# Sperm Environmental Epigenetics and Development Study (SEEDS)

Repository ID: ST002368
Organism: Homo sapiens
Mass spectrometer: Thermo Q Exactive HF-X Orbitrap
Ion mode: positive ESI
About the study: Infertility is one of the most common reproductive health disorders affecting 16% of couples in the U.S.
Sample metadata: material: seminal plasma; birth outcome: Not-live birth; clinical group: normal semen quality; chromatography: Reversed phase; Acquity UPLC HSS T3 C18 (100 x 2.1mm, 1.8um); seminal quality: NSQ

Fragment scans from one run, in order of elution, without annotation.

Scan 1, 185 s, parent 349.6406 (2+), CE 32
74.060 24
84.044 54
88.039 27
102.055 36
110.072 100
120.065 28
136.039 26
140.034 25
203.066 18
221.103 27
249.096 25
298.110 38
299.107 37
368.158 24

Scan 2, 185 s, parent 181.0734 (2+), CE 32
84.960 8
105.935 7
109.029 2
119.073 3
121.008 3
123.946 2
128.552 5
135.068 100
135.570 14
139.019 3
149.024 3
149.961 8
167.971 3
181.070 8

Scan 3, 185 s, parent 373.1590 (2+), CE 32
70.029 39
70.065 100
84.045 25
84.081 13
88.039 14
102.055 40
110.072 16
116.071 78
129.102 19
182.046 15
217.082 42
501.235 46
630.259 17
631.240 18

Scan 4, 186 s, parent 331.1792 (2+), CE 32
72.081 20
84.044 43
84.081 15
86.096 66
102.055 35
129.102 44
130.050 19
143.118 100
171.113 17
183.113 37
216.135 15
367.206 17
491.246 29
496.250 15

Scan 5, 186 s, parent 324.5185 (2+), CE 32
70.065 13
72.081 26
75.694 13
84.044 13
102.054 17
127.087 26
135.414 14
143.840 11
148.062 18
182.622 13
187.108 100
302.812 16
433.202 57
526.618 15

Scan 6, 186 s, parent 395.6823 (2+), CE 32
72.081 59
84.045 49
84.081 32
102.055 20
129.102 100
134.045 20
227.065 22
239.149 22
240.136 27
262.140 38
337.152 37
355.160 38
373.172 37
390.199 22

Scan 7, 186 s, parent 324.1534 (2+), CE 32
72.081 26
84.044 14
88.039 13
102.055 17
112.087 11
127.087 16
142.087 11
148.060 9
187.108 100
215.101 10
302.806 10
415.197 14
433.204 73
434.207 11

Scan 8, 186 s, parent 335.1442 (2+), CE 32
70.065 41
70.426 12
80.432 13
84.046 13
110.071 64
112.087 27
187.109 47
239.151 20
241.131 15
278.139 22
416.179 22
532.273 54
647.299 100
648.305 28

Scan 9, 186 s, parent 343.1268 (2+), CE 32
70.065 100
88.040 31
110.072 19
112.087 12
116.071 60
165.576 13
205.077 34
214.084 42
255.604 13
269.599 22
278.606 16
325.117 15
334.118 25
343.127 36

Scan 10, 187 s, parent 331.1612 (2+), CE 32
72.081 19
84.044 42
86.096 57
102.055 36
129.102 38
130.050 21
143.118 100
169.032 13
171.113 15
183.113 42
367.210 16
397.182 15
491.247 32
496.254 15

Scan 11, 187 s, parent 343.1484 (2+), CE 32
70.065 100
88.039 29
110.072 10
112.087 11
116.071 59
205.079 22
214.084 33
223.090 11
269.601 20
278.607 16
325.113 14
334.123 21
334.619 10
527.217 9

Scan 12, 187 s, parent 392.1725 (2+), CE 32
70.065 100
72.081 23
87.055 47
88.040 18
98.024 15
110.071 21
116.071 73
149.023 25
166.097 30
184.071 12
212.068 13
309.120 10
326.152 11
375.151 11

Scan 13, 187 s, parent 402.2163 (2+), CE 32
72.081 100
84.045 24
84.081 17
101.071 9
102.055 14
117.102 14
129.102 22
130.050 27
147.076 28
228.135 12
234.109 10
355.157 9
402.218 17
576.297 14

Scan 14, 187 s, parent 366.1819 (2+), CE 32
70.066 17
84.044 100
84.081 38
129.102 82
130.052 25
138.054 38
147.079 21
168.068 29
185.095 24
213.092 22
229.118 31
240.139 17
257.117 19
475.249 32

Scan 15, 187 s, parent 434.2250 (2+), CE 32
70.065 48
72.081 23
84.044 22
110.071 100
112.087 33
166.060 27
181.108 23
192.076 34
209.103 78
242.133 30
305.165 28
398.708 44
417.175 48
659.341 49

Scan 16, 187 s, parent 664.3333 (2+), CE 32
110.071 16
129.102 19
130.051 6
147.077 7
216.136 5
246.146 4
541.769 7
582.292 10
582.799 6
591.303 10
591.796 5
655.330 7
655.826 5
664.332 100

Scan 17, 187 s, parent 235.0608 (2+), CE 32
72.937 5
88.968 3
104.963 5
118.943 3
120.080 4
144.996 4
172.959 3
172.989 3
204.982 5
207.054 4
216.983 3
220.983 4
235.060 100
383.490 2

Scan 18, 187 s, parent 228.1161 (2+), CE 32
55.935 6
156.078 4
165.903 6
168.924 7
183.912 100
185.929 9
186.936 4
196.920 6
201.922 33
203.939 12
213.922 19
219.934 5
229.918 11
229.999 11

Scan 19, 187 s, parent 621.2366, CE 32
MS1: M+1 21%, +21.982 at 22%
60.044 75
84.044 42
100.945 30
125.071 38
143.081 35
148.061 56
153.067 87
171.076 100
181.060 43
231.097 31
249.108 100
300.119 88
456.177 47
585.215 56

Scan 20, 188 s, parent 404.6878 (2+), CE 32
84.044 49
88.039 19
102.055 27
128.071 23
148.060 17
185.092 45
213.087 55
229.118 89
241.082 17
257.113 100
259.092 51
277.101 22
303.117 16
363.158 19

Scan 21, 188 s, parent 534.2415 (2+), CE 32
84.044 26
84.081 23
101.071 15
110.071 32
129.102 40
195.077 7
218.150 9
221.103 5
241.082 12
369.140 8
498.723 5
525.239 6
525.731 10
534.241 100

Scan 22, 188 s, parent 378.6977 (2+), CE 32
72.081 46
74.060 49
84.044 39
84.081 33
86.096 17
102.055 17
110.071 100
129.102 53
140.070 20
156.077 91
203.102 51
231.098 23
378.697 67
526.299 27

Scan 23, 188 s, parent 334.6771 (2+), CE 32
70.065 6
83.060 4
110.071 100
155.093 6
175.120 8
260.617 5
278.135 30
278.636 7
288.203 5
317.158 6
334.677 51
403.231 4
418.204 8
531.288 11

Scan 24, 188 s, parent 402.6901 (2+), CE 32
72.081 100
84.044 63
84.081 32
102.055 44
129.102 44
130.050 43
147.077 22
147.113 20
240.137 16
257.019 18
258.143 27
288.206 16
290.144 29
355.160 28

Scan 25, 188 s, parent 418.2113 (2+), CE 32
60.045 55
72.081 44
76.039 7
84.081 33
129.102 11
145.061 10
163.071 100
175.119 7
269.635 6
380.695 8
556.278 6
574.280 7
655.340 5
673.355 17

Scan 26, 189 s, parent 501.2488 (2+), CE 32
84.044 11
84.081 24
102.055 18
129.102 33
130.086 6
140.070 9
147.113 5
185.093 5
204.134 13
240.138 4
315.166 5
386.205 4
403.230 7
501.249 100

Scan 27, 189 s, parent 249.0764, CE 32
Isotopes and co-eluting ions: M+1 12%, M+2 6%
213.055 1
231.066 5
234.951 1
249.076 100

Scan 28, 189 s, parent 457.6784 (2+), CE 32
72.081 100
72.613 18
84.044 32
110.071 96
187.109 23
215.104 28
253.086 21
397.162 42
639.819 20
765.414 20
887.037 21

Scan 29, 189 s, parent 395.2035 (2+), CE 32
84.045 14
110.071 100
129.103 11
130.050 13
138.067 7
147.077 17
173.128 26
284.136 12
288.145 8
295.146 24
320.176 9
338.180 11
395.205 17
452.224 20

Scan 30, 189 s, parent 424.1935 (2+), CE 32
72.081 33
84.045 34
84.081 27
102.055 38
124.041 21
129.102 72
141.066 81
159.077 100
187.072 66
239.152 19
240.132 23
262.140 35
373.173 20
661.318 38

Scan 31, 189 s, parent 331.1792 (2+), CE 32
70.065 17
72.080 28
84.045 56
86.096 56
102.055 39
129.102 40
130.050 24
143.118 100
171.113 18
183.113 52
258.108 16
367.210 20
491.247 31
496.252 21

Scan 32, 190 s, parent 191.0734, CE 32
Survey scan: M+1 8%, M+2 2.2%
71.049 100
78.985 23
96.995 73
108.995 27
111.011 52
119.017 13
123.011 14
131.016 74
133.032 59
137.026 43
144.958 24
149.027 49
159.047 49
162.969 18

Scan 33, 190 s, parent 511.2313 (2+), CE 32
110.071 4
112.087 5
125.071 6
143.082 5
173.092 11
175.119 13
183.077 5
331.223 4
474.231 33
474.729 12
480.233 4
489.236 100
489.738 42
511.237 5

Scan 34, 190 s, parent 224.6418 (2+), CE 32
56.507 2
56.513 2
60.045 4
84.080 3
129.102 8
173.127 2
207.032 12
208.033 19
209.025 9
210.012 8
211.004 3
227.041 100
228.022 16
229.004 12

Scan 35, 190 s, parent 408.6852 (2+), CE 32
84.045 33
84.081 25
86.096 21
101.070 26
110.071 66
130.050 37
136.076 92
147.076 68
258.134 46
276.147 54
378.178 27
386.693 100
387.191 22
463.236 22

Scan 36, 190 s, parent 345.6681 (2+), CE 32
52.474 6
66.975 6
70.065 9
101.218 7
110.071 27
145.839 7
155.093 7
245.541 8
289.126 32
289.627 11
309.951 8
345.668 100
623.328 7
668.348 14

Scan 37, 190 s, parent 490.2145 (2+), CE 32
72.081 32
84.045 26
102.056 24
110.072 100
129.102 33
141.065 46
159.077 71
187.072 44
223.156 19
251.150 19
340.148 23
451.181 19
463.197 30
739.313 19

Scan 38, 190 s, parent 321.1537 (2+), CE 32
70.065 100
84.044 26
88.039 12
102.056 22
113.072 20
116.071 60
141.067 17
206.064 33
228.574 21
234.575 22
299.094 54
313.091 38
321.153 13
581.227 13

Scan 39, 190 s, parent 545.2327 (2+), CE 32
83.094 26
84.044 38
84.081 59
85.249 26
110.072 57
129.103 100
133.994 30
302.789 24
347.146 26

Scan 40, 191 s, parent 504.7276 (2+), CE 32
72.081 37
84.045 50
84.081 47
110.072 47
129.102 100
159.077 36
162.076 24
183.078 35
211.073 29
240.135 33
262.142 24
457.206 46
463.196 66
661.316 45

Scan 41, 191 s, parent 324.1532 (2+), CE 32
70.065 12
72.081 27
84.044 14
88.039 17
102.055 15
112.088 10
127.087 17
130.050 11
142.086 14
148.059 10
187.108 100
415.191 9
433.204 64
434.208 10

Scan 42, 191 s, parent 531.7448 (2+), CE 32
112.087 4
126.055 2
129.066 3
147.076 2
153.067 2
166.114 4
171.076 4
175.119 8
230.636 2
331.219 2
522.742 3
531.745 100
572.277 2
673.326 2

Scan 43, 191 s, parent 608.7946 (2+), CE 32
84.044 19
84.081 38
102.055 27
129.102 88
130.050 22
140.070 7
147.076 25
186.124 15
217.082 8
234.108 20
240.136 11
241.082 6
419.225 7
608.795 100

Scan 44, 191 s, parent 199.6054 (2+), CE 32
84.044 68
86.060 30
110.071 42
130.050 22
156.078 100
168.090 24
171.088 67
183.912 12
184.969 21
191.092 61
191.593 11
250.120 17
251.153 10
269.161 18

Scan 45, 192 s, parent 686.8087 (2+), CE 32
129.102 40
186.124 16
195.076 17
212.103 18
261.155 11
265.081 13
445.240 27
629.787 24
630.285 11
677.802 13
678.299 19
686.809 100
703.337 11
946.421 13

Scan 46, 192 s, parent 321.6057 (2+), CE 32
70.065 100
84.045 82
86.097 77
102.055 61
116.071 51
220.073 49
226.074 61
235.078 72
249.076 44
270.596 44
299.093 56
299.600 36
313.098 57
321.606 75

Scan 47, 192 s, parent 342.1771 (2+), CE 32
70.065 100
84.044 55
86.096 81
102.055 27
110.071 61
116.071 20
132.103 28
166.099 63
210.062 51
229.123 67
253.627 53
267.625 22
333.170 82
333.667 40

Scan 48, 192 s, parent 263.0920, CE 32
56.085 3
84.044 4
85.029 4
86.032 3
110.072 7
116.070 3
216.986 5
231.067 8
248.891 3
248.966 6
263.092 100

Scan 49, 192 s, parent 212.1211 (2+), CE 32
70.065 14
74.060 24
84.044 10
98.933 8
118.644 10
125.070 20
156.080 30
175.118 15
183.070 20
184.075 46
195.041 15
195.077 100
311.104 10
322.189 23

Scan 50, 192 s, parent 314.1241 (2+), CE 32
84.044 34
110.072 14
170.548 16
212.087 19
218.087 11
227.092 79
227.589 29
241.089 26
250.094 11
291.614 100
292.115 26
300.062 19
305.611 39
314.122 92

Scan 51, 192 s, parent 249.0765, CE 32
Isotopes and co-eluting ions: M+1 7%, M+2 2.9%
74.102 1
120.081 2
213.053 1
231.065 4
249.076 100

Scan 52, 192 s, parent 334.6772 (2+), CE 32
70.065 7
83.060 5
110.071 100
155.092 5
175.120 8
260.616 6
278.135 33
278.635 6
288.203 5
290.147 5
317.157 5
334.677 54
418.207 11
531.288 13

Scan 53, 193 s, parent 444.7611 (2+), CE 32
84.081 74
86.097 6
101.107 7
129.102 100
130.050 5
147.077 9
185.165 6
186.124 17
197.166 8
234.108 8
419.225 7
436.249 10
444.761 89
647.337 10

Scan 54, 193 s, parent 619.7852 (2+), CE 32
102.055 7
129.102 11
130.050 5
140.072 3
147.077 5
234.109 2
256.092 3
407.201 2
441.205 3
610.788 3
611.272 5
619.785 100
640.305 6
768.396 2

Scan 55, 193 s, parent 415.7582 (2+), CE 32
84.044 14
84.081 59
102.055 13
129.102 100
134.045 9
141.066 21
159.077 23
186.123 13
187.071 13
226.119 17
240.134 12
262.140 16
337.150 15
415.761 41

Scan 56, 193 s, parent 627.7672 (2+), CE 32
129.103 5
276.133 3
392.687 5
489.204 4
511.216 3
563.742 4
596.755 3
597.241 3
605.757 11
606.258 4
618.763 6
619.254 9
619.759 3
627.768 100

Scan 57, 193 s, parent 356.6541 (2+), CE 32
70.065 100
88.040 8
98.024 9
110.072 10
116.071 54
195.040 40
212.067 10
291.101 13
386.210 12
501.242 13
580.206 9
581.195 12
597.234 9
598.225 20

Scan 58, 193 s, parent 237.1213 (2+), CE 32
84.045 14
96.081 16
124.076 100
142.086 23
163.595 26
175.119 36
206.982 13
207.071 20
219.112 13
222.980 22
223.064 92
228.117 22
286.151 21
304.161 29

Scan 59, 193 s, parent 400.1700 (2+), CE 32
70.065 100
87.055 12
88.039 18
98.024 9
112.087 9
113.071 9
116.071 59
140.034 12
141.066 8
255.108 9
348.140 10
386.213 7
391.199 8
501.243 11

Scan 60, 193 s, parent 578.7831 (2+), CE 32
84.044 12
110.071 34
140.071 15
147.076 15
185.091 12
203.102 18
212.103 14
230.113 23
231.097 18
234.107 13
381.175 11
556.285 12
560.255 19
578.784 100
